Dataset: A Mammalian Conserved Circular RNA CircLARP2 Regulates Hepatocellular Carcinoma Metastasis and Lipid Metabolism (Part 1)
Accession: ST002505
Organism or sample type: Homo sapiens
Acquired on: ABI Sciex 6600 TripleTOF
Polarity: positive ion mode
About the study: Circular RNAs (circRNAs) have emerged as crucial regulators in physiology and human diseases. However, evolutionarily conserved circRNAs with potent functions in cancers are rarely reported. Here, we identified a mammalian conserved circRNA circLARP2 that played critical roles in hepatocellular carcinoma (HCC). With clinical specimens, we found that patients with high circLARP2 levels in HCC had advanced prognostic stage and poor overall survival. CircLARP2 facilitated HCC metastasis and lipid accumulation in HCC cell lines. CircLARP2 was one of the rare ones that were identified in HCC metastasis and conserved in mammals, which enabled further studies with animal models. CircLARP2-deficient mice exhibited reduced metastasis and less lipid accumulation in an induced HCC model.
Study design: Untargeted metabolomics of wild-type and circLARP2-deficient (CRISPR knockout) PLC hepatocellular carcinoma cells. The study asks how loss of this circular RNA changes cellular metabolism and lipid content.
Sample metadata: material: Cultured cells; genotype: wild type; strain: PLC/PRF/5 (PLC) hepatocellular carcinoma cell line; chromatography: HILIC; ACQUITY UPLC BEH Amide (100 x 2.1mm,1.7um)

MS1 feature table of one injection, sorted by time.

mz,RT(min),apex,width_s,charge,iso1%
183.507,9.02,4.7e3,14,1,10
158.165,9.02,2.9e3,20,-,-
447.913,9.02,2.3e3,4,-,-
157.077,9.02,3.0e3,2,-,-
263.051,9.04,5.8e3,15,-,-
329.145,9.04,2.2e3,4,-,-
149.024,9.04,3.3e3,7,1,12
203.148,9.05,5.5e3,5,-,-
428.034,9.05,3.0e3,12,-,-
222.029,9.05,3.0e3,10,-,-
166.060,9.05,2.2e3,2,-,-
249.052,9.06,3.7e3,15,-,-
111.091,9.06,3.1e3,14,-,-
686.281,9.06,2.8e3,22,-,-
192.033,9.06,2.8e3,4,-,-
264.049,9.07,3.1e3,4,-,-
437.904,9.07,6.0e3,10,-,-
355.150,9.07,5.9e3,4,-,-
116.070,9.08,3.5e3,11,-,-
84.079,9.08,3.2e3,2,-,-
205.087,9.08,2.7e3,9,-,-
296.114,9.08,3.9e3,10,1,20
447.915,9.08,2.9e3,2,-,-
166.062,9.08,2.5e3,19,-,-
250.092,9.09,1.7e4,44,-,-
438.244,9.09,3.3e3,3,-,-
656.348,9.09,2.9e3,13,-,-
326.011,9.09,2.4e3,2,-,-
355.154,9.10,6.9e3,2,-,-
371.315,9.10,2.8e3,2,-,-
123.055,9.10,2.6e3,19,-,-
298.186,9.10,7.3e3,26,-,-
258.109,9.11,4.0e3,30,-,-
298.095,9.11,6.8e3,38,1,19
343.644,9.11,3.9e3,14,1,8
157.077,9.11,3.6e3,3,-,-
447.583,9.11,3.2e3,6,-,-
222.026,9.11,2.5e3,6,-,-
401.142,9.12,6.0e3,9,1,22
218.185,9.12,5.8e3,14,-,-
389.120,9.12,3.7e3,20,-,-
84.080,9.12,3.4e3,28,1,8
166.060,9.13,2.3e3,3,-,-
124.999,9.14,1.0e4,24,-,-
171.148,9.14,2.7e3,13,-,-
438.233,9.15,3.0e3,2,-,-
192.029,9.15,3.1e3,2,-,-
111.055,9.15,2.5e3,23,-,-
686.274,9.16,2.4e3,4,-,-
338.338,9.16,2.3e3,18,-,-
279.157,9.16,2.4e3,1,-,-
685.277,9.17,7.6e3,45,-,-
104.106,9.17,3.9e3,11,-,-
205.153,9.18,6.6e3,12,1,20
438.240,9.18,2.8e3,7,-,-
355.152,9.18,7.3e3,11,-,-
447.578,9.19,3.2e3,6,-,-
157.079,9.19,2.7e3,7,-,-
355.154,9.19,6.6e3,2,-,-
83.909,9.20,4.0e3,2,-,-
326.011,9.20,2.3e3,16,-,-
275.208,9.20,2.2e3,11,-,-
176.121,9.20,5.2e3,38,-,-
338.342,9.20,2.4e3,5,-,-
348.071,9.20,4.1e3,2,-,-
116.070,9.21,3.0e3,29,-,-
158.166,9.21,2.6e3,2,-,-
158.091,9.21,2.6e3,14,1,12
157.060,9.23,5.4e3,37,-,-
74.096,9.24,3.8e3,40,-,-
111.093,9.24,2.7e3,5,-,-
686.278,9.24,2.6e3,24,-,-
223.073,9.26,3.2e3,28,-,-
249.053,9.26,4.3e3,24,-,-
427.096,9.26,3.9e3,3,-,-
147.114,9.26,4.8e3,3,-,-
249.054,9.26,3.6e3,7,-,-
401.143,9.27,5.2e3,4,-,-
111.091,9.27,2.9e3,2,-,-
157.078,9.28,2.7e3,3,-,-
158.164,9.29,2.9e3,29,-,-
205.085,9.29,2.8e3,10,-,-
146.980,9.29,2.5e3,11,-,-
147.112,9.30,3.9e3,5,-,-
192.031,9.30,3.6e3,13,1,13
437.902,9.30,3.0e3,3,1,9
447.574,9.30,2.2e3,1,-,-
263.051,9.33,3.9e3,6,-,-
171.149,9.33,2.8e3,8,-,-
146.026,9.34,2.8e3,36,-,-
70.065,9.35,2.4e3,27,-,-
205.082,9.36,2.9e3,2,-,-
405.007,9.36,2.2e3,16,-,-
72.080,9.36,7.8e3,40,-,-
205.087,9.36,2.6e3,2,-,-
389.123,9.36,2.2e3,1,-,-
368.140,9.37,3.3e3,12,-,-
437.900,9.37,2.5e3,2,-,-
171.147,9.38,2.5e3,2,-,-
157.079,9.39,3.0e3,12,-,-
111.091,9.39,3.3e3,14,-,-
123.053,9.40,2.7e3,6,-,-
428.032,9.40,2.5e3,14,-,-
149.022,9.41,3.7e3,27,-,-
401.140,9.41,5.2e3,11,-,-
241.027,9.41,2.9e3,2,-,-
389.121,9.41,2.4e3,12,-,-
447.583,9.41,2.3e3,3,-,-
147.112,9.42,3.1e3,18,1,16
338.338,9.42,2.3e3,2,-,-
296.114,9.42,3.1e3,14,-,-
203.151,9.43,3.4e3,3,-,-
447.245,9.44,2.4e3,4,-,-
188.175,9.44,1.5e4,59,-,-
171.151,9.45,2.3e3,2,-,-
348.068,9.46,4.9e3,19,-,-
170.092,9.46,1.0e4,15,-,-
189.177,9.46,2.5e3,17,-,-
203.151,9.48,2.7e3,4,-,-
242.641,9.48,2.4e3,12,-,-
158.167,9.48,2.4e3,3,-,-
192.032,9.50,2.9e3,9,-,-
263.051,9.52,3.8e3,12,-,-
203.148,9.52,3.3e3,9,-,-
171.149,9.52,2.8e3,9,-,-
83.060,9.52,2.4e3,55,-,-
157.081,9.52,2.4e3,5,-,-
250.092,9.52,1.2e4,11,1,18
218.185,9.52,6.4e3,29,-,-
222.028,9.52,2.9e3,31,-,-
158.092,9.52,2.3e3,13,1,20
205.152,9.53,4.0e3,1,-,-
401.141,9.54,4.7e3,10,-,-
98.983,9.54,2.6e3,10,-,-
130.085,9.54,3.4e3,9,-,-
192.032,9.54,3.0e3,7,-,-
186.077,9.55,4.0e3,5,1,8
355.152,9.55,8.5e3,23,1,16
258.108,9.56,2.2e3,5,1,13
171.148,9.56,3.0e3,5,-,-
258.110,9.56,2.3e3,2,1,26
157.078,9.58,2.3e3,17,-,-
622.025,9.71,3.7e3,24,1,16
111.091,9.74,3.6e3,43,1,10
279.157,10.23,2.5e3,18,-,-
274.273,10.49,8.6e3,60,1,20
339.343,10.76,1.1e4,43,-,-
321.313,11.33,2.3e3,68,-,-
96.043,11.85,3.7e3,2,-,-
